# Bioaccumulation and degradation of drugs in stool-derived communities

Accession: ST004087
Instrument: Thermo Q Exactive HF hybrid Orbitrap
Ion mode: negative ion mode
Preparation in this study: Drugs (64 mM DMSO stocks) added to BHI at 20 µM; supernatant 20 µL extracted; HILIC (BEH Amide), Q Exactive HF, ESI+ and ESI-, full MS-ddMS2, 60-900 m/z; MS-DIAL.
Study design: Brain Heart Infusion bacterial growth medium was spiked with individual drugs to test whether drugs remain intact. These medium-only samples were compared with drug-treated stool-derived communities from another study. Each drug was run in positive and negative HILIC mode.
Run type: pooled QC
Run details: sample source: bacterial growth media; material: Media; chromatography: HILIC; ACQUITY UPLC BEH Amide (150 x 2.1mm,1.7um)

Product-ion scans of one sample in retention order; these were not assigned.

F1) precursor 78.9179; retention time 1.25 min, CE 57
57.965 (1), 63.961 (1), 78.918 (100)

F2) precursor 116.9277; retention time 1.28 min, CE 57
73.029 (100), 99.008 (10), 99.925 (24), 116.928 (36)

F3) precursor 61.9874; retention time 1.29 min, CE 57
61.987 (100)

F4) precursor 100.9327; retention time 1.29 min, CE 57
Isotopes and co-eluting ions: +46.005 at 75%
53.719 (31), 100.933 (100)

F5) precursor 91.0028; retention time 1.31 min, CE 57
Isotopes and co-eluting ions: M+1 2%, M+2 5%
56.228 (88), 72.447 (100)

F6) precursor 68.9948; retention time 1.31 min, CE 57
50.836 (5), 51.737 (5), 68.995 (100)

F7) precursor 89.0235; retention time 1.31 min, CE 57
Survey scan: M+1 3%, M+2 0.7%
67.450 (2), 67.556 (2), 71.013 (4), 83.857 (3), 89.023 (100)

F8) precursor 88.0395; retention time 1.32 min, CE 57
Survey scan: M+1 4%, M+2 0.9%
82.634 (4), 88.039 (100)

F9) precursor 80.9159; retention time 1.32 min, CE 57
80.916 (100)

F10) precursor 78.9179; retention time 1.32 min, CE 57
78.918 (100)

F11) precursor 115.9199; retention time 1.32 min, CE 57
63.069 (6), 99.925 (85), 115.920 (100)

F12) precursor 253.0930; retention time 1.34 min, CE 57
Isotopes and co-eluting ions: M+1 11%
53.011 (6), 78.918 (23), 80.916 (100), 111.017 (6), 112.892 (6)

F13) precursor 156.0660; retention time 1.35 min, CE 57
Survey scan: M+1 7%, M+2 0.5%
53.945 (1), 156.066 (100)

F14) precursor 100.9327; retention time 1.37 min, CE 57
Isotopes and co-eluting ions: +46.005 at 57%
51.312 (33), 54.176 (33), 55.657 (29), 57.754 (36), 71.139 (37), 82.652 (35), 89.466 (43), 100.933 (100)

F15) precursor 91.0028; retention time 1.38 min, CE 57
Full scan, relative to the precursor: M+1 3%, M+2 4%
54.973 (100), 82.823 (86), 86.372 (92)

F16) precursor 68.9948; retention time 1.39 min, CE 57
68.995 (100), 69.024 (7)

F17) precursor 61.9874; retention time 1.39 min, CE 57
61.987 (100)

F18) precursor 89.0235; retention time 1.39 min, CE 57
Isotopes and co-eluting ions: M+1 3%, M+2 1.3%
51.838 (3), 61.658 (3), 71.013 (5), 74.205 (3), 77.694 (3), 84.835 (3), 87.137 (4), 89.024 (100)

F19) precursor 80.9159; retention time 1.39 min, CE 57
80.916 (100)

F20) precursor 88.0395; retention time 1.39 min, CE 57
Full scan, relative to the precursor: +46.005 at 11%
54.639 (13), 56.766 (16), 71.287 (16), 83.525 (14), 88.040 (100)

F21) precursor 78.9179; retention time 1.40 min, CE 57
78.918 (100)

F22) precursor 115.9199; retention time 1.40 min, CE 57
70.907 (6), 85.090 (7), 99.925 (94), 115.920 (100)

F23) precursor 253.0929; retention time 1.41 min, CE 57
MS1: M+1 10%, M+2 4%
80.916 (100), 84.012 (46), 102.951 (55), 104.943 (63), 201.098 (51)

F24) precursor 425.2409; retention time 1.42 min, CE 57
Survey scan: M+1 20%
104.935 (15), 169.134 (21), 213.124 (27), 425.242 (100)

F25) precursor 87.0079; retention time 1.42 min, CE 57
80.995 (53), 87.008 (100)

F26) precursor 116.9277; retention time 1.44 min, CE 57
73.029 (62), 99.008 (4), 99.925 (69), 100.925 (5), 116.928 (100)

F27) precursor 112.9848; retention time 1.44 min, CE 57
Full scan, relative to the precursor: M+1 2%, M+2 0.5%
68.995 (100)

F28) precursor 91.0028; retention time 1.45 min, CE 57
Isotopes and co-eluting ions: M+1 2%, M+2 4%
55.016 (75), 55.933 (84), 69.102 (88), 69.914 (84), 78.100 (81), 82.022 (91), 87.093 (100), 88.040 (88), 88.907 (90)

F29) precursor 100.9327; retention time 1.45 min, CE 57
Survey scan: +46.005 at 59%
69.950 (30), 100.933 (100)

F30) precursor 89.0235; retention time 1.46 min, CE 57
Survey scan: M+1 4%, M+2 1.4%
55.410 (4), 65.378 (4), 73.386 (4), 84.582 (4), 89.024 (100)

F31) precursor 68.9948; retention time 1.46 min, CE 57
50.066 (7), 68.995 (100)

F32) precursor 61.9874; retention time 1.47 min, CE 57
56.144 (2), 61.987 (100)

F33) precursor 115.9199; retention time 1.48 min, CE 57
99.925 (81), 115.920 (100)

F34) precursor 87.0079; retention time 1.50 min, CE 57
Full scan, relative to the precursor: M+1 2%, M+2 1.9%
60.349 (14), 71.439 (13), 71.992 (14), 87.008 (100)

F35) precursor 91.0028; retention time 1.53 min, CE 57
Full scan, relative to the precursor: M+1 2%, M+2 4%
65.307 (100), 70.078 (82)

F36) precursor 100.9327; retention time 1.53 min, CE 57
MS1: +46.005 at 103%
50.019 (66), 53.914 (73), 70.079 (70), 91.992 (77), 100.933 (100)

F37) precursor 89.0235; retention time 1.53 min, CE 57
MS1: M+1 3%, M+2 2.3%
53.194 (5), 60.463 (5), 71.013 (7), 89.023 (100)

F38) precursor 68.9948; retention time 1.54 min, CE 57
64.252 (4), 68.995 (100)

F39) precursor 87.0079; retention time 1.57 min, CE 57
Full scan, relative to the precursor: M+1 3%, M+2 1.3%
55.525 (11), 55.788 (10), 61.707 (10), 65.934 (11), 68.187 (11), 77.069 (10), 87.008 (100)

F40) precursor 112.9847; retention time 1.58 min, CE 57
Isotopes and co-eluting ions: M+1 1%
68.995 (100), 112.985 (4)

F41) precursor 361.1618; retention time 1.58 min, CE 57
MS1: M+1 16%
97.918 (46), 173.908 (47), 197.130 (56), 241.120 (100)

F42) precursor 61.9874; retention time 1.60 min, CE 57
61.987 (100)

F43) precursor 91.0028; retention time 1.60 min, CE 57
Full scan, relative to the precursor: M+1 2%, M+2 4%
50.055 (88), 62.042 (100), 70.710 (77), 81.265 (79)

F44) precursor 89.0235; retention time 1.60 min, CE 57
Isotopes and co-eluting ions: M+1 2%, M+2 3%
54.925 (5), 59.923 (7), 71.966 (6), 80.044 (5), 89.024 (100)

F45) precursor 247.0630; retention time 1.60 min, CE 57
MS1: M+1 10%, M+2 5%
62.923 (8), 83.013 (68), 102.996 (7), 145.031 (22), 159.100 (7), 247.063 (100)

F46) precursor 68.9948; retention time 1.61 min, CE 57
68.995 (100), 69.334 (5)

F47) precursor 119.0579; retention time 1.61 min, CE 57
59.013 (100), 73.029 (11)

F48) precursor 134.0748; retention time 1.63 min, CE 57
65.013 (9), 92.025 (26), 107.035 (100), 134.071 (7)

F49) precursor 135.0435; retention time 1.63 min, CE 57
65.014 (8), 66.017 (5), 75.872 (5), 92.025 (9), 93.022 (10), 93.028 (33), 107.036 (35), 108.032 (22), 108.039 (100), 109.938 (5), 118.953 (5)

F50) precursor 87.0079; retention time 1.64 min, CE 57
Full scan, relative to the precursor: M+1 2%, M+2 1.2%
51.439 (18), 56.232 (17), 67.111 (17), 87.008 (100)

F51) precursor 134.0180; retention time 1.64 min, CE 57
65.014 (10), 92.025 (32), 107.035 (100)

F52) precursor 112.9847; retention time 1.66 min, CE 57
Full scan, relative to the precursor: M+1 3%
68.995 (100), 112.985 (4)

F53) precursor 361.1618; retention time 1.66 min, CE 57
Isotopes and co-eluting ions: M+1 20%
53.437 (31), 82.127 (36), 133.287 (37), 241.119 (100), 302.567 (47)

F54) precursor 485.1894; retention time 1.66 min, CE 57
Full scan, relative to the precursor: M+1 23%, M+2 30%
79.033 (9), 82.029 (12), 141.102 (15), 169.051 (9), 197.129 (26), 241.119 (100), 256.135 (11), 273.038 (10), 467.801 (11)

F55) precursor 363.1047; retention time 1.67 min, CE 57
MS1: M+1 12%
59.013 (36), 88.759 (5), 119.034 (100), 129.662 (5), 175.000 (6), 262.548 (6), 292.517 (7)

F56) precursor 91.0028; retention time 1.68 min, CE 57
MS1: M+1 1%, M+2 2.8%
63.687 (100)

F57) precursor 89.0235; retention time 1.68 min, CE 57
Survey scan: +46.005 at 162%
61.445 (11), 83.696 (12), 89.024 (100)

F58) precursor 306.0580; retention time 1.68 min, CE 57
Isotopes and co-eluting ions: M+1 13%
61.987 (100)

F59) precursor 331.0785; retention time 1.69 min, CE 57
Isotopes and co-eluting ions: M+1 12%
54.178 (5), 66.504 (5), 73.651 (7), 87.008 (100), 101.768 (5), 144.550 (6), 146.965 (6), 287.188 (5)

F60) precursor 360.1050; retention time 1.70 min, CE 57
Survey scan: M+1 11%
63.744 (7), 68.423 (7), 70.750 (9), 88.840 (8), 116.035 (100), 118.856 (7), 149.213 (8), 154.750 (11), 174.746 (7), 206.422 (8), 317.572 (8)

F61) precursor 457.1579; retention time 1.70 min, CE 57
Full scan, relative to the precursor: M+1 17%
61.536 (9), 90.579 (10), 169.098 (19), 213.088 (100), 374.460 (11)

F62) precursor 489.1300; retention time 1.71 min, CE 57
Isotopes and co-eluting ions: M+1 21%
96.014 (33), 111.917 (32), 245.060 (100), 283.304 (32), 403.085 (31)

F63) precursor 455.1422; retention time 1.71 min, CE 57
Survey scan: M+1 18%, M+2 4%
53.171 (8), 62.522 (7), 67.214 (8), 67.485 (7), 70.100 (8), 83.251 (6), 167.082 (22), 191.477 (9), 211.072 (100), 313.492 (8)

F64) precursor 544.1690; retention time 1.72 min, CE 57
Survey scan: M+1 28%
272.092 (41), 300.098 (100), 326.652 (44), 470.070 (49), 508.433 (51)

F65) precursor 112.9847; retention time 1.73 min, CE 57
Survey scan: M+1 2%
68.995 (100), 112.985 (5)

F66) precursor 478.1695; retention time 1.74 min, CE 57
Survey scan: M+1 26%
61.994 (9), 107.445 (8), 139.552 (8), 161.492 (9), 167.083 (18), 174.280 (10), 186.740 (10), 211.072 (100), 215.430 (8), 225.646 (9), 346.458 (8)

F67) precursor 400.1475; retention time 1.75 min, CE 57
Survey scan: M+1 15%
58.633 (17), 63.790 (19), 102.639 (22), 113.356 (20), 133.049 (100), 233.587 (23), 300.026 (22), 323.448 (21), 339.264 (24)

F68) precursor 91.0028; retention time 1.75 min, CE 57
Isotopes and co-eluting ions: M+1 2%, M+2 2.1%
57.309 (63), 57.527 (100), 60.230 (61)

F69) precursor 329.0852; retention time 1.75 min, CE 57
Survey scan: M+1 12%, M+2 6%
61.987 (100), 70.018 (4), 84.950 (9), 285.147 (7)

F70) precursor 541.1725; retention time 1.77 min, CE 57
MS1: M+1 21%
87.065 (19), 104.948 (22), 134.047 (100), 167.832 (21), 402.390 (20), 541.175 (39)

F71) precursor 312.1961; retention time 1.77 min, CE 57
107.035 (8), 134.046 (100), 266.090 (5)

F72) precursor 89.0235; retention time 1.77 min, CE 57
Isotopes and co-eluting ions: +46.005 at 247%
56.895 (17), 58.155 (21), 73.255 (17), 89.024 (100)

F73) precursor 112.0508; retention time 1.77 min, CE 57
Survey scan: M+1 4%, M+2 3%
51.841 (2), 54.184 (2), 61.195 (2), 112.051 (100)

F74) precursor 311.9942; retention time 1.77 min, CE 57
65.049 (5), 107.035 (8), 134.046 (100), 231.985 (6)
